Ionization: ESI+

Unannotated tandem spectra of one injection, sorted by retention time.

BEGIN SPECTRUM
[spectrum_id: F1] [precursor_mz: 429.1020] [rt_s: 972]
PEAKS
[73.0506,366]
[74.0585,55]
[79.0584,104]
[91.0577,70]
[93.0823,63]
[95.0956,61]
[97.1045,164]
[107.0918,82]
[119.0915,57]
[128.1112,102]
[131.0425,160]
[147.0719,1000]
[148.0714,190]
[149.0550,546]
[150.0517,139]
[151.1619,68]
[152.0505,74]
[169.1596,82]
[204.9843,61]
[209.0272,98]
[225.0461,92]
[228.1665,63]
[231.1437,129]
[261.1858,72]
[262.2101,70]
[305.9909,137]
[311.3083,108]
[312.1611,59]
[314.1669,59]
[324.9909,397]
[325.9958,68]
[326.9870,123]
[341.0265,331]
[371.0477,112]
[389.3989,59]
[409.1177,59]
END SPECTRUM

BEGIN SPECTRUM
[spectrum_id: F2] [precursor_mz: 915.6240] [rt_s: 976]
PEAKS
[347.1060,19]
[405.1503,39]
[645.3649,495]
[646.3682,129]
[647.3690,16]
[673.3969,269]
[674.3984,63]
[675.3997,11]
[915.6274,1000]
END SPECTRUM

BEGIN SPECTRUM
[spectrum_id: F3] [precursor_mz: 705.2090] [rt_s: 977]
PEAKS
[281.0608,6]
[599.8886,5]
[705.2110,1000]
END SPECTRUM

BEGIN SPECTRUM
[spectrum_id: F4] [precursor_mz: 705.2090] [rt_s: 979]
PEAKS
[285.0685,8]
[705.2111,1000]
END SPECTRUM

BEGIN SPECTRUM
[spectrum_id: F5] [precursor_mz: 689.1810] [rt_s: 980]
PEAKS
[571.4304,9]
[632.3658,10]
[633.3490,18]
[634.3496,6]
[648.3878,16]
[649.3991,7]
[650.3788,10]
[689.1787,1000]
END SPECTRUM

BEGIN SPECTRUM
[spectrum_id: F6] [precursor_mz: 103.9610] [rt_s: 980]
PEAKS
[65.0424,1000]
[66.0459,133]
[67.0599,187]
[77.0419,118]
[92.0553,601]
[93.0610,473]
END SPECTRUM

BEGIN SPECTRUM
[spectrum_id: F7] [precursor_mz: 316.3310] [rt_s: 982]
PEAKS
[57.0750,117]
[58.0711,34]
[70.0696,510]
[71.0744,32]
[71.0913,145]
[85.1003,31]
[85.1069,104]
[86.0638,27]
[86.1067,37]
[88.0798,991]
[89.0732,44]
[89.0852,29]
[102.0979,55]
[103.0957,66]
[105.0660,29]
[106.0903,1000]
[119.0887,44]
[120.9148,27]
[137.0988,29]
[161.1309,118]
[172.9731,29]
[187.8235,57]
[207.1156,47]
[237.1148,29]
[237.9574,29]
[238.1187,31]
[244.2792,34]
[251.0311,31]
[263.1355,27]
[270.1309,41]
[274.2689,34]
[293.2288,87]
[298.3236,116]
[299.3147,31]
[300.3279,31]
[316.3331,512]
END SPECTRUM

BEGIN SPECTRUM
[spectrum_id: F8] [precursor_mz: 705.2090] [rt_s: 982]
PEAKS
[149.0552,5]
[269.9999,7]
[283.0629,9]
[705.2108,1000]
END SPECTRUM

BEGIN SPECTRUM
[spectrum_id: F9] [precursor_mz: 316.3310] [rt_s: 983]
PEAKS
[68.0525,29]
[70.0526,30]
[70.0688,133]
[71.0688,29]
[71.0768,26]
[71.0886,42]
[72.0477,25]
[73.0319,25]
[77.0454,32]
[81.0720,25]
[85.1083,26]
[88.0806,988]
[89.0885,29]
[102.0964,130]
[106.0923,1000]
[107.0956,52]
[113.0698,29]
[147.0748,47]
[151.1543,26]
[156.0999,28]
[161.1278,28]
[182.1052,26]
[212.1209,65]
[212.1677,36]
[213.1178,25]
[216.0881,32]
[236.1164,52]
[237.1211,33]
[254.3018,28]
[272.3029,115]
[298.3210,176]
[316.3285,594]
END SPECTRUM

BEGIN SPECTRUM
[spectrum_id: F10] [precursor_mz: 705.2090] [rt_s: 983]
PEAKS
[206.1709,6]
[211.0026,14]
[244.0515,6]
[283.0573,17]
[299.1555,8]
[320.3423,5]
[334.3065,8]
[358.0763,6]
[496.2815,9]
[619.3849,6]
[705.2111,1000]
END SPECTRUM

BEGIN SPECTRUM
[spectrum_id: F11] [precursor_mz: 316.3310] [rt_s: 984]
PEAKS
[70.0692,213]
[70.0798,28]
[71.0740,31]
[71.0897,109]
[85.1041,48]
[88.0800,1000]
[93.0728,25]
[97.9582,25]
[100.0856,25]
[102.0963,56]
[103.1008,27]
[104.0776,26]
[106.0895,607]
[107.0958,51]
[108.0794,24]
[126.9667,25]
[137.0960,24]
[145.1038,26]
[162.1406,31]
[173.1392,25]
[192.9929,27]
[212.1089,26]
[213.1178,25]
[215.1470,27]
[233.1066,32]
[237.1163,36]
[270.2881,34]
[272.3175,32]
[298.2319,36]
[298.3036,46]
[298.3118,118]
[298.3256,63]
[304.1356,24]
[316.3335,759]
END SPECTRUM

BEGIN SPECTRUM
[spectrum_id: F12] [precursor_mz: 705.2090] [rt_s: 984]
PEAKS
[123.1224,15]
[161.1875,6]
[173.0236,8]
[175.0979,7]
[181.1461,7]
[207.0433,10]
[226.2706,9]
[283.0591,11]
[293.3206,5]
[320.3409,8]
[322.3601,6]
[334.3333,11]
[339.1861,13]
[379.7939,8]
[380.3182,5]
[383.7491,6]
[388.1002,6]
[447.3257,9]
[478.7135,5]
[490.2603,10]
[504.9753,6]
[566.5227,5]
[587.4207,6]
[664.4575,5]
[687.5168,7]
[705.2114,1000]
END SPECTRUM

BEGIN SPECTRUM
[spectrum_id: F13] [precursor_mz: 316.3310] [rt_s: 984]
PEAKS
[62.0633,56]
[70.0691,335]
[71.0734,38]
[71.0883,60]
[72.0944,37]
[85.1064,38]
[88.0792,1000]
[89.0823,44]
[102.0967,113]
[106.0683,27]
[106.0915,531]
[135.1283,21]
[148.0901,22]
[165.0994,21]
[254.2994,64]
[298.3169,103]
[316.3315,556]
END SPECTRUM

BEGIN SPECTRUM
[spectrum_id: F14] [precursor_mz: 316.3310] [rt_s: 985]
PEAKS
[70.0696,186]
[71.0724,90]
[84.0884,22]
[88.0794,1000]
[89.0836,64]
[91.0534,101]
[95.0875,23]
[95.0980,33]
[102.0947,29]
[106.0918,464]
[106.1203,26]
[119.0503,22]
[119.0785,67]
[162.1318,23]
[176.0942,23]
[186.1883,33]
[213.1199,80]
[225.0917,24]
[239.1072,25]
[243.2095,31]
[252.2693,29]
[254.2875,22]
[255.2999,50]
[260.1292,29]
[270.2705,72]
[272.3055,44]
[273.3042,51]
[298.3158,125]
[316.3330,552]
END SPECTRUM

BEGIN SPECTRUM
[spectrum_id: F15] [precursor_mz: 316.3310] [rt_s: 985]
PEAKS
[69.0702,49]
[69.0758,27]
[70.0698,350]
[71.0914,32]
[75.0631,98]
[85.1064,107]
[86.0631,34]
[88.0806,722]
[89.0805,27]
[91.0558,32]
[100.0850,27]
[102.0954,176]
[103.0994,74]
[106.0896,1000]
[107.0963,160]
[108.0890,56]
[109.1047,51]
[118.0697,30]
[141.1087,38]
[144.0937,33]
[168.1938,55]
[192.9792,33]
[208.1021,33]
[211.1054,30]
[213.1162,68]
[220.8836,27]
[236.1155,28]
[237.1302,60]
[254.2825,33]
[272.2987,76]
[296.0724,57]
[298.3181,227]
[299.3221,28]
[299.3475,29]
[304.1110,32]
[316.3291,495]
END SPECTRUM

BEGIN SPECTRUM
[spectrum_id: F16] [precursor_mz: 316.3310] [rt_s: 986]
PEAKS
[68.0542,106]
[70.0699,328]
[72.0888,25]
[85.1049,35]
[86.0626,32]
[86.1074,24]
[88.0814,1000]
[89.0813,32]
[89.0871,25]
[89.0920,25]
[91.0550,36]
[91.0649,24]
[102.0958,441]
[106.0910,938]
[107.0697,34]
[111.0788,23]
[115.0985,27]
[115.9116,41]
[132.0288,25]
[138.0870,24]
[162.0953,25]
[165.0688,32]
[184.9445,56]
[216.0733,27]
[223.0883,35]
[238.1162,28]
[254.2912,23]
[256.8310,37]
[278.1389,24]
[298.3062,73]
[298.3181,142]
[298.3341,119]
[298.3697,24]
[300.3214,24]
[304.1992,23]
[316.3301,972]
END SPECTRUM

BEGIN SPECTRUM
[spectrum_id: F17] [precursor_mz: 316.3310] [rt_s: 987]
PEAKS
[70.0684,242]
[71.0705,22]
[83.0911,25]
[85.1041,99]
[88.0801,1000]
[91.0320,22]
[91.0610,23]
[93.0699,21]
[102.0927,182]
[103.0588,20]
[104.0811,21]
[106.0911,600]
[107.0501,21]
[107.0945,41]
[108.0824,24]
[136.9622,28]
[152.0538,22]
[211.1051,21]
[213.1164,29]
[236.1617,20]
[257.1863,20]
[272.1338,20]
[272.2938,112]
[276.2833,22]
[298.3213,202]
[299.3180,25]
[306.0010,21]
[316.3330,924]
END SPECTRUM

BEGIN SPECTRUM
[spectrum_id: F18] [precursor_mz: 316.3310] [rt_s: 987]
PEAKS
[57.0754,29]
[68.0525,26]
[68.0581,28]
[70.0698,335]
[71.0682,28]
[71.0767,32]
[71.0902,51]
[84.9466,26]
[85.1006,54]
[86.0698,26]
[88.0810,986]
[89.0821,25]
[97.9592,41]
[102.0953,117]
[103.1003,105]
[104.0999,26]
[106.0904,730]
[107.0948,28]
[108.1023,27]
[124.0948,31]
[139.1121,28]
[146.1203,31]
[147.1009,44]
[161.1434,26]
[174.0720,26]
[195.1989,35]
[212.1138,33]
[254.2919,47]
[260.2451,33]
[278.1501,26]
[292.9989,32]
[298.3179,131]
[299.3201,29]
[316.3300,1000]
END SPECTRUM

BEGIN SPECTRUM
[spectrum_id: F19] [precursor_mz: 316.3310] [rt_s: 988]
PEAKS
[62.0624,24]
[68.0499,30]
[70.0682,256]
[71.0728,77]
[71.0882,44]
[72.0919,17]
[85.1063,22]
[86.0662,40]
[88.0800,554]
[89.0897,60]
[90.0874,17]
[95.0901,50]
[97.0906,20]
[102.0970,98]
[106.0911,870]
[133.0868,75]
[151.1080,22]
[152.0751,19]
[169.0136,19]
[169.0803,19]
[213.1241,71]
[222.9505,18]
[224.0784,25]
[232.1766,21]
[237.1307,19]
[238.1123,25]
[255.3071,20]
[256.2837,70]
[262.1277,24]
[272.3129,18]
[278.1627,19]
[290.1127,30]
[298.3199,266]
[299.3220,24]
[300.3328,20]
[316.3313,1000]
END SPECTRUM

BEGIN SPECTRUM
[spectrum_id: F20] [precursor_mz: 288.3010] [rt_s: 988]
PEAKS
[102.0959,46]
[106.0909,207]
[106.9925,17]
[107.0938,33]
[115.0633,13]
[125.0718,14]
[133.0252,17]
[134.0615,16]
[145.9800,15]
[148.0918,13]
[149.0667,13]
[176.9971,21]
[177.0276,40]
[188.1296,34]
[193.8726,13]
[209.0899,22]
[220.9700,15]
[226.2555,16]
[244.2654,50]
[244.2777,17]
[250.9714,14]
[266.8185,16]
[270.2885,436]
[271.2899,108]
[272.2862,13]
[272.3195,21]
[288.2982,1000]
END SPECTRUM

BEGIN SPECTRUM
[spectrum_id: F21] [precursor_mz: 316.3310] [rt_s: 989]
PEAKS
[68.0527,24]
[70.0686,341]
[71.0707,22]
[71.0901,70]
[72.0903,25]
[81.0794,22]
[85.1050,97]
[86.0600,33]
[88.0804,655]
[89.0827,53]
[91.0588,77]
[98.0652,26]
[98.9661,22]
[102.0938,209]
[106.0915,1000]
[118.0934,26]
[121.9280,28]
[132.0825,22]
[171.1148,23]
[184.8837,27]
[189.1249,22]
[230.1600,44]
[236.1076,23]
[237.1229,52]
[239.1241,32]
[254.2933,23]
[262.0296,36]
[272.3030,53]
[273.3138,26]
[278.1584,32]
[282.3183,23]
[298.3220,186]
[299.1443,41]
[299.3331,89]
[300.3163,39]
[316.3324,998]
END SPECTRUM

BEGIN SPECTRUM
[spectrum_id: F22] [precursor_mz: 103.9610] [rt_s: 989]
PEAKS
[65.0396,1000]
[66.0525,118]
[67.0663,118]
[77.0560,443]
[79.0593,104]
[80.0507,123]
[92.0552,594]
[93.0609,104]
[93.0674,123]
END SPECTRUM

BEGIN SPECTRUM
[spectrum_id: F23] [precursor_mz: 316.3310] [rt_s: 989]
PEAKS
[70.0683,292]
[71.0895,23]
[81.0624,21]
[88.0802,1000]
[88.1246,39]
[89.0857,61]
[91.0594,21]
[93.0719,22]
[102.0970,303]
[103.0966,22]
[106.0916,689]
[107.0913,23]
[124.9672,20]
[147.0835,22]
[149.0787,21]
[166.0419,29]
[179.0548,69]
[214.1364,34]
[231.9837,21]
[235.1562,21]
[238.1191,20]
[254.2881,45]
[262.1255,50]
[268.3069,28]
[270.2684,81]
[272.3012,20]
[273.9440,32]
[298.3229,280]
[299.3249,43]
[301.1578,24]
[316.3335,813]
END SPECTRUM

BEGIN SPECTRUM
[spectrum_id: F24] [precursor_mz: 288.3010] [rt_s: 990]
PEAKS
[106.0886,184]
[107.0946,14]
[107.1042,14]
[145.0092,19]
[146.0150,18]
[160.0808,16]
[161.0045,16]
[169.1726,13]
[174.1305,13]
[178.9740,29]
[183.0659,16]
[191.1023,15]
[192.1239,19]
[201.0984,20]
[205.0252,15]
[209.0857,47]
[218.1931,14]
[221.1014,15]
[226.2662,35]
[227.2601,15]
[230.1074,18]
[243.0992,14]
[244.2756,129]
[250.9749,18]
[270.2878,445]
[271.2849,13]
[272.2998,19]
[288.2978,1000]
END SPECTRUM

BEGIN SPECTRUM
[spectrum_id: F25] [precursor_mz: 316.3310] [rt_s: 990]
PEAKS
[70.0664,262]
[71.0904,21]
[74.0650,30]
[85.1047,46]
[87.0468,31]
[88.0808,1000]
[89.1069,45]
[102.0947,234]
[102.9539,20]
[104.0811,20]
[106.0911,581]
[115.0529,22]
[118.0946,20]
[120.9313,21]
[124.9699,23]
[146.1003,29]
[148.0573,21]
[149.1006,20]
[165.0843,20]
[179.0261,20]
[198.1071,39]
[210.1127,34]
[215.0916,21]
[215.1030,21]
[235.0517,21]
[236.1218,20]
[237.1171,20]
[253.1055,23]
[254.2919,37]
[254.3023,25]
[259.1024,24]
[279.1421,31]
[298.3220,285]
[299.3195,27]
[309.7423,22]
[316.3308,858]
END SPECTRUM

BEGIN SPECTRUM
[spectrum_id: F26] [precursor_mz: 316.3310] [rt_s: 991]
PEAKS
[69.0748,24]
[70.0211,24]
[70.0689,334]
[71.0886,58]
[85.1067,72]
[88.0799,1000]
[88.1175,32]
[102.0958,182]
[106.0921,821]
[107.0975,30]
[163.0832,26]
[184.1731,24]
[188.0121,27]
[197.0862,21]
[213.1172,23]
[216.1298,25]
[219.0873,30]
[228.1377,25]
[237.1244,26]
[238.1213,21]
[243.1559,24]
[251.1402,35]
[254.2904,100]
[261.1342,26]
[273.3071,31]
[276.1740,49]
[298.2568,22]
[298.3242,167]
[299.3188,101]
[316.3328,902]
END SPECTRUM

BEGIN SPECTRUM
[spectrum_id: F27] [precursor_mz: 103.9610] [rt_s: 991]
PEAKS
[65.0436,303]
[67.0449,518]
[77.0403,199]
[77.0467,86]
[79.0557,84]
[80.0511,84]
[92.0532,1000]
[93.0611,555]
END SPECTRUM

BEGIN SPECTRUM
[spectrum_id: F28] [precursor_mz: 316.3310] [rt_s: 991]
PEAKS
[60.0464,17]
[69.0756,34]
[70.0710,248]
[71.0859,16]
[72.9050,17]
[86.0658,69]
[88.0802,785]
[97.1022,19]
[98.0674,20]
[102.0976,109]
[106.0907,604]
[107.0760,16]
[107.0904,72]
[116.0566,41]
[118.0641,31]
[136.1202,20]
[168.9785,20]
[199.1123,18]
[213.1253,16]
[260.1548,18]
[272.3024,16]
[276.8851,33]
[298.3174,279]
[299.3183,57]
[311.3501,27]
[316.3322,1000]
END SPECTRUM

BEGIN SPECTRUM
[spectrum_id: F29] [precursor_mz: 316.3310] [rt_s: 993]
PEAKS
[70.0673,250]
[71.0725,19]
[85.1029,81]
[85.1092,22]
[88.0809,753]
[88.9621,42]
[89.0837,24]
[91.1237,21]
[100.9665,29]
[102.0959,252]
[106.0906,396]
[107.0949,66]
[132.0721,36]
[135.0697,23]
[142.0825,24]
[145.1145,28]
[154.9730,73]
[157.0928,23]
[159.0706,19]
[170.0765,23]
[183.0437,22]
[188.1153,24]
[213.1160,20]
[213.1290,39]
[235.0924,126]
[236.1086,38]
[238.1119,23]
[245.1763,20]
[247.0959,23]
[254.2968,58]
[272.3041,117]
[274.1884,23]
[292.9739,52]
[298.3214,322]
[303.1452,32]
[316.3318,1000]
END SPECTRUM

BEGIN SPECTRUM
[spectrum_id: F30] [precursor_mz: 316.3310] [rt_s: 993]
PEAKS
[69.0731,24]
[70.0674,239]
[71.0702,26]
[85.1038,92]
[86.0662,48]
[86.1078,22]
[88.0798,801]
[89.0798,61]
[89.0921,24]
[91.0558,21]
[102.0978,232]
[105.0796,23]
[106.0914,749]
[107.0678,29]
[107.1000,46]
[116.0578,25]
[131.0400,23]
[134.9054,28]
[139.9216,25]
[146.0171,23]
[146.0977,23]
[160.1114,24]
[166.0952,23]
[167.0934,23]
[211.1112,21]
[213.1223,97]
[239.1119,23]
[254.2822,25]
[256.2763,28]
[266.9360,40]
[296.0574,28]
[298.3181,280]
[299.3286,56]
[300.3300,25]
[310.3667,32]
[316.3330,1000]
END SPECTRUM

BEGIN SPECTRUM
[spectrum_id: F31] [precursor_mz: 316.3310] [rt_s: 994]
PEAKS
[67.0559,21]
[70.0684,282]
[71.0872,88]
[85.1087,41]
[86.0634,26]
[88.0793,1000]
[89.0791,54]
[102.0954,319]
[106.0915,460]
[107.0958,77]
[136.9163,27]
[181.9903,31]
[237.1156,37]
[252.2822,21]
[272.3030,74]
[298.3138,37]
[298.3307,127]
[299.3173,58]
[316.3317,476]
END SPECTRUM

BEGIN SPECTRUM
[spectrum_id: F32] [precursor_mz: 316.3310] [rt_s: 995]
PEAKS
[65.0418,21]
[68.0555,19]
[70.0684,332]
[71.0670,20]
[71.0810,18]
[71.0876,19]
[80.0577,20]
[85.1033,84]
[88.0802,803]
[102.0936,258]
[104.0806,35]
[106.0905,902]
[107.0893,46]
[130.1334,20]
[131.0952,20]
[135.0517,20]
[153.0691,20]
[173.1096,19]
[197.0891,20]
[213.1234,66]
[214.1400,23]
[216.2100,29]
[236.1151,21]
[237.1187,41]
[238.1066,56]
[240.2831,26]
[249.1532,20]
[254.2966,23]
[260.1141,23]
[273.3154,23]
[291.9654,23]
[297.3138,31]
[298.3194,138]
[299.3271,88]
[300.3193,19]
[316.3312,1000]
END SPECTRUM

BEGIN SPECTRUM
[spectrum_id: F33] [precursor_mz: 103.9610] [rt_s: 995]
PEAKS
[65.0422,502]
[67.0587,101]
[77.0418,176]
[80.0537,216]
[92.0531,1000]
[93.0629,263]
END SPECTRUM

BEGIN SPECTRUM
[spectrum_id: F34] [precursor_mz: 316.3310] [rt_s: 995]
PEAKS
[58.0625,37]
[70.0695,386]
[71.0700,32]
[71.0876,131]
[85.1082,51]
[86.0632,87]
[87.0657,27]
[88.0796,1000]
[89.0744,43]
[89.0784,49]
[89.0850,81]
[89.0897,27]
[95.0668,28]
[97.9573,34]
[102.0931,180]
[106.0914,761]
[107.0950,37]
[108.0467,32]
[124.0834,29]
[144.0859,29]
[146.0857,27]
[213.1237,52]
[214.1285,33]
[221.1000,29]
[243.1059,36]
[254.2936,50]
[255.2909,28]
[259.1400,29]
[262.1223,35]
[270.2944,34]
[271.3073,28]
[272.3014,105]
[278.1462,38]
[298.3152,387]
[299.3297,65]
[316.3337,975]
END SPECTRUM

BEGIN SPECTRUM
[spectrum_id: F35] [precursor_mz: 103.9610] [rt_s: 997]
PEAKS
[65.0425,296]
[65.0497,44]
[66.0457,181]
[67.0472,116]
[77.0433,120]
[80.0557,102]
[91.0533,407]
[92.0515,694]
[93.0599,1000]
END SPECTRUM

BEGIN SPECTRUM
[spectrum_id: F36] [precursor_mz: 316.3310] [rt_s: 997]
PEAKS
[68.0567,33]
[70.0679,227]
[70.0746,85]
[71.0741,23]
[88.0793,1000]
[89.0879,56]
[102.0951,61]
[106.0912,674]
[107.0971,31]
[173.9890,29]
[197.0908,37]
[197.1036,23]
[212.1196,31]
[251.1328,30]
[254.2978,43]
[272.2978,57]
[273.3145,35]
[278.1453,93]
[297.3171,24]
[298.3165,193]
[299.3237,33]
END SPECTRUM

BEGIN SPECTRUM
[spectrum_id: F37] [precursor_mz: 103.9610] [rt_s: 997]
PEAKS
[64.0306,136]
[65.0436,957]
[67.0598,309]
[68.0543,179]
[77.0426,253]
[78.0429,136]
[79.0570,161]
[80.0496,179]
[80.0572,136]
[92.0533,1000]
[93.0604,722]
END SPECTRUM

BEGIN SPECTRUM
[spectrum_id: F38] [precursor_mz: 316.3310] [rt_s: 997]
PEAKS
[63.0573,18]
[70.0693,300]
[71.0718,26]
[71.0909,99]
[73.0340,20]
[81.0709,19]
[85.1079,19]
[86.0615,20]
[88.0808,894]
[89.0792,30]
[95.0924,22]
[102.0947,158]
[103.0886,77]
[105.0725,19]
[106.0899,602]
[109.1096,19]
[147.0920,30]
[150.0790,23]
[169.1063,19]
[197.0943,25]
[211.1026,22]
[212.1101,48]
[213.1187,51]
[213.1796,22]
[223.9668,26]
[224.0879,19]
[226.2318,20]
[236.1180,30]
[237.1207,22]
[260.1505,27]
[272.3029,41]
[278.1445,22]
[298.3207,200]
[299.3218,41]
[310.3136,33]
[316.3322,1000]
END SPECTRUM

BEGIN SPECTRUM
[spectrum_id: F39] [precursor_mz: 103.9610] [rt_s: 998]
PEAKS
[65.0277,86]
[67.0471,155]
[77.0417,313]
[78.0399,237]
[79.0559,192]
[80.0555,113]
[81.0564,86]
[91.0431,76]
[91.0592,76]
[92.0543,1000]
[93.0619,467]
END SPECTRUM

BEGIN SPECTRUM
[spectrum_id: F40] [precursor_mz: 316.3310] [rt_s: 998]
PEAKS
[70.0700,268]
[71.0883,151]
[74.1032,30]
[81.0727,22]
[85.0876,26]
[85.1025,21]
[88.0799,908]
[88.1009,46]
[89.0538,22]
[91.0573,62]
[91.9385,36]
[93.0743,20]
[98.0078,18]
[102.0965,186]
[103.0972,18]
[106.0910,576]
[107.0953,71]
[118.0889,22]
[119.0883,25]
[144.9554,20]
[145.0865,22]
[148.9314,27]
[167.1585,19]
[173.0968,19]
[184.2118,22]
[212.1238,20]
[213.1162,39]
[235.1104,22]
[236.1191,27]
[237.1230,45]
[254.2883,19]
[278.1528,21]
[292.9859,20]
[298.3187,268]
[300.9977,20]
[316.3287,1000]
END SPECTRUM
